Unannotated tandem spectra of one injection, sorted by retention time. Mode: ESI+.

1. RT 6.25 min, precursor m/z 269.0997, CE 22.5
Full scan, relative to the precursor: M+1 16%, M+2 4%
[(83.169, 1) (91.232, 2) (91.237, 2) (116.143, 11) (149.023, 1) (175.502, 1) (269.099, 100)]

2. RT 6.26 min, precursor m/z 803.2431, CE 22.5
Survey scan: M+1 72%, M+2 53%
[(66.085, 47) (70.961, 62) (184.074, 100) (220.110, 65) (340.220, 78) (523.023, 73) (770.781, 81)]

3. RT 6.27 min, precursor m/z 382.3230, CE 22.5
[(164.930, 22) (183.117, 9) (196.125, 23) (197.132, 16) (209.133, 29) (210.140, 16) (211.148, 11) (223.148, 5) (224.156, 9) (225.164, 5) (237.163, 6) (251.179, 44) (262.907, 6) (266.879, 14) (284.889, 26) (349.289, 19) (364.312, 100) (367.298, 7)]

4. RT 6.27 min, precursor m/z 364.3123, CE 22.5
[(89.061, 9) (104.984, 8) (109.895, 7) (151.097, 15) (196.125, 14) (209.132, 15) (210.140, 9) (224.155, 12) (227.867, 8) (251.181, 38) (256.915, 9) (312.924, 10) (349.290, 11) (364.311, 100)]

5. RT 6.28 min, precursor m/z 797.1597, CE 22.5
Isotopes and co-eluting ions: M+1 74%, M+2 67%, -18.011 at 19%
[(56.902, 39) (169.142, 51) (224.823, 63) (313.273, 100) (471.544, 55) (484.172, 51) (546.388, 55) (715.166, 68) (737.170, 53) (786.540, 48) (797.164, 76)]

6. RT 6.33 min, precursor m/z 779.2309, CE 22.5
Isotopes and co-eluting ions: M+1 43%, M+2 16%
[(73.047, 8) (184.073, 100) (185.077, 6) (223.063, 11) (224.064, 4) (299.059, 8) (300.063, 8) (301.060, 7) (355.070, 20) (356.071, 24) (357.068, 24) (358.069, 13) (359.029, 8) (360.028, 8) (361.026, 6) (362.027, 5) (371.102, 5) (372.101, 8) (373.101, 5) (430.088, 7) (431.087, 5) (432.087, 5)]

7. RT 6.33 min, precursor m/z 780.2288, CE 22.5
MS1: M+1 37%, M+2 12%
[(73.047, 4) (167.056, 5) (184.073, 100) (185.077, 15) (223.065, 7) (300.061, 5) (301.059, 7) (355.069, 12) (356.072, 22) (357.069, 30) (358.068, 13) (359.067, 6) (360.031, 5) (361.026, 7) (372.104, 5) (373.099, 14) (431.087, 7) (433.084, 4)]

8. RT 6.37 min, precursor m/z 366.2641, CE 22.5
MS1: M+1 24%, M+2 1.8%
[(88.112, 100) (91.233, 4)]

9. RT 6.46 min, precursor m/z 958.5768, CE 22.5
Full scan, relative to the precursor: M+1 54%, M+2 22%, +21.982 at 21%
[(215.088, 5) (252.269, 6) (261.959, 4) (264.269, 98) (282.279, 8) (385.230, 4) (506.489, 29) (518.493, 89) (520.512, 15) (536.504, 100) (698.546, 6) (860.612, 36)]

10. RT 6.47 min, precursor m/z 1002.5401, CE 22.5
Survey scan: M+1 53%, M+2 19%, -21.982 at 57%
[(80.795, 3) (91.234, 32) (111.388, 3) (111.395, 3) (114.986, 3) (131.491, 3) (149.653, 3) (153.808, 3) (169.641, 3) (246.513, 3) (1002.538, 100)]

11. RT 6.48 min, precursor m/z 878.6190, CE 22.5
[(184.073, 100) (264.268, 23) (506.490, 6) (518.493, 20) (536.503, 21)]

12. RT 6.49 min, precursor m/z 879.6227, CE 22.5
[(184.073, 100) (185.077, 14) (264.268, 20) (265.272, 9) (507.496, 6) (518.490, 7) (519.498, 16) (536.503, 8) (537.508, 14)]

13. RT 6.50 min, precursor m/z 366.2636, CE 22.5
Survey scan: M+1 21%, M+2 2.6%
[(88.112, 100)]

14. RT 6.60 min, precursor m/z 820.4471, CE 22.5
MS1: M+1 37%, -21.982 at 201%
[(86.096, 4) (146.982, 24) (495.441, 8) (517.423, 25) (641.418, 32) (700.488, 100)]

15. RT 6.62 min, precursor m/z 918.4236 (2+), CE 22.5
[(404.868, 4) (414.329, 4) (517.431, 4) (539.175, 5) (641.418, 21) (700.489, 100) (820.445, 45) (1014.130, 4)]

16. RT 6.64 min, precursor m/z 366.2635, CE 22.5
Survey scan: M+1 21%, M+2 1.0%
[(88.112, 100)]

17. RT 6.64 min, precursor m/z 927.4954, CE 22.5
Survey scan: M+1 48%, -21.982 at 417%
[(127.154, 3) (146.886, 3) (192.083, 4) (226.073, 4) (227.864, 3) (286.990, 85) (305.001, 5) (406.431, 4) (431.326, 5) (664.403, 4) (927.495, 100)]

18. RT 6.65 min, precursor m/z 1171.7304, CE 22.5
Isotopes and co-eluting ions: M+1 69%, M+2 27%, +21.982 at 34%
[(109.136, 5) (120.025, 4) (167.851, 4) (246.289, 4) (274.092, 19) (292.103, 10) (313.049, 5) (380.382, 4) (495.724, 4) (538.520, 100) (556.528, 67) (628.048, 5) (733.369, 5) (854.929, 5)]

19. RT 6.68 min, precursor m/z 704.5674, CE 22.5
[(184.073, 100)]

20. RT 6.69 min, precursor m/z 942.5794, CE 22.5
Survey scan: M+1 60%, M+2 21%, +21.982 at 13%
[(252.270, 6) (264.268, 100) (282.279, 7) (502.495, 18) (520.508, 75) (682.554, 5) (844.614, 31)]

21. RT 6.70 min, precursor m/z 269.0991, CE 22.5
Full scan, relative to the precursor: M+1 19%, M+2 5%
[(99.126, 1) (116.143, 12) (149.024, 3) (263.988, 2) (269.099, 100)]

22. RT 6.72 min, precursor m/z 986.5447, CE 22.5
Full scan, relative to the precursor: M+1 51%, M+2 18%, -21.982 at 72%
[(178.933, 4) (202.841, 3) (632.502, 4) (722.544, 5) (986.543, 100)]

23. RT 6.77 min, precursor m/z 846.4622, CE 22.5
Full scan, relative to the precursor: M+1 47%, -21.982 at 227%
[(80.068, 8) (136.959, 8) (146.982, 17) (248.916, 8) (305.841, 8) (407.272, 10) (418.980, 10) (496.941, 9) (543.438, 34) (576.208, 9) (667.430, 64) (726.504, 100) (790.686, 13)]

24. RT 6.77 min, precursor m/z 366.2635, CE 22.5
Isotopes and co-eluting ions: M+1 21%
[(88.112, 100)]

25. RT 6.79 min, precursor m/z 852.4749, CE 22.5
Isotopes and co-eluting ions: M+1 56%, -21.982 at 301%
[(765.443, 100) (852.478, 28)]

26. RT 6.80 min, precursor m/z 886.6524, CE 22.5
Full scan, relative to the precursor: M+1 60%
[(88.112, 100)]

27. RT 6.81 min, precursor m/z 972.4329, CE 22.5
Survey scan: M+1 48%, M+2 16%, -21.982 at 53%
[(103.900, 4) (250.846, 4) (464.391, 5) (526.331, 4) (757.020, 5) (787.430, 32) (804.759, 6) (874.457, 100) (932.433, 5)]

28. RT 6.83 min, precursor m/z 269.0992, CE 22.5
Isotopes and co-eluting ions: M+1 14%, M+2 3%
[(69.421, 1) (71.289, 1) (75.201, 1) (91.231, 3) (91.237, 7) (116.143, 8) (149.023, 2) (215.704, 1) (269.099, 100)]

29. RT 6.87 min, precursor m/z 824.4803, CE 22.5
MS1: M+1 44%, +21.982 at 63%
[(146.982, 27) (184.073, 8) (455.106, 6) (543.436, 34) (587.124, 7) (588.671, 6) (667.429, 57) (726.503, 100) (819.311, 6)]

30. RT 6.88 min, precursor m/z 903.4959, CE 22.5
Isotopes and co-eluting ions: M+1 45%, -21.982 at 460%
[(286.990, 77) (370.272, 5) (477.794, 5) (626.519, 22) (661.389, 4) (734.255, 4) (903.496, 100)]

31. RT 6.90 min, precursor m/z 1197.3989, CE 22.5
[(441.910, 80) (459.137, 80) (463.349, 74) (483.266, 100) (627.886, 83) (832.618, 93) (867.078, 94)]

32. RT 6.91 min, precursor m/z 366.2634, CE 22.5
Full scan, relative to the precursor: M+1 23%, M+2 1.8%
[(88.112, 100)]

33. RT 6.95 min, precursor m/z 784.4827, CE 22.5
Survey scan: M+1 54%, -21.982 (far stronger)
[(59.896, 5) (86.943, 5) (120.966, 12) (164.008, 57) (184.073, 30) (185.077, 7) (339.290, 20) (599.503, 60) (643.468, 100) (729.626, 7) (741.446, 29) (784.481, 44)]

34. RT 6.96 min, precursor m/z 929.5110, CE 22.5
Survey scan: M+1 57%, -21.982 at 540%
[(286.990, 100) (587.439, 4) (599.370, 5) (649.592, 5) (679.444, 5) (929.508, 93)]

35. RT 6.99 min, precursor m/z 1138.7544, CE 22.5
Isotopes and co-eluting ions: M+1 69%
[(143.086, 7) (219.176, 7) (230.088, 6) (400.187, 7) (457.406, 6) (534.123, 6) (563.228, 100) (619.293, 52) (675.352, 64) (729.287, 67) (731.414, 71) (767.336, 7) (785.352, 11) (787.470, 36) (841.401, 8) (843.535, 30) (899.590, 9) (919.628, 10) (919.807, 7)]

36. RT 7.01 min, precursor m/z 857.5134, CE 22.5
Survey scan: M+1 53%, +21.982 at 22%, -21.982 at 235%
[(184.073, 100) (185.077, 7) (207.998, 16) (283.019, 74) (575.505, 11) (597.487, 4)]

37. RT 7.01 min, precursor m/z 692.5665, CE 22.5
[(184.073, 100) (185.077, 11) (186.078, 8)]

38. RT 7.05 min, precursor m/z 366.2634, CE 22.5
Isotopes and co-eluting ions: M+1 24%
[(88.112, 100)]

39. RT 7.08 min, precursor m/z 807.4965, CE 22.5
[(184.073, 100) (185.077, 12) (207.998, 29) (622.489, 5)]

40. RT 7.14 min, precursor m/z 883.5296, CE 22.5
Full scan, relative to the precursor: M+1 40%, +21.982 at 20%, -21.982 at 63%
[(184.073, 42) (283.018, 100) (601.518, 13) (604.033, 5) (883.521, 19)]

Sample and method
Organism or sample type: Homo sapiens
Acquired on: Thermo Q Exactive Orbitrap
Sample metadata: material: HepG2 cells; treatment: desaturase inhibitor; method: Reversed phase; Acquity CSH C18 (100 x 2.1mm, 1.7um); strain: HepG2; time: 24 h
Data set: Monophasic lipidomics extraction in cancer cell line
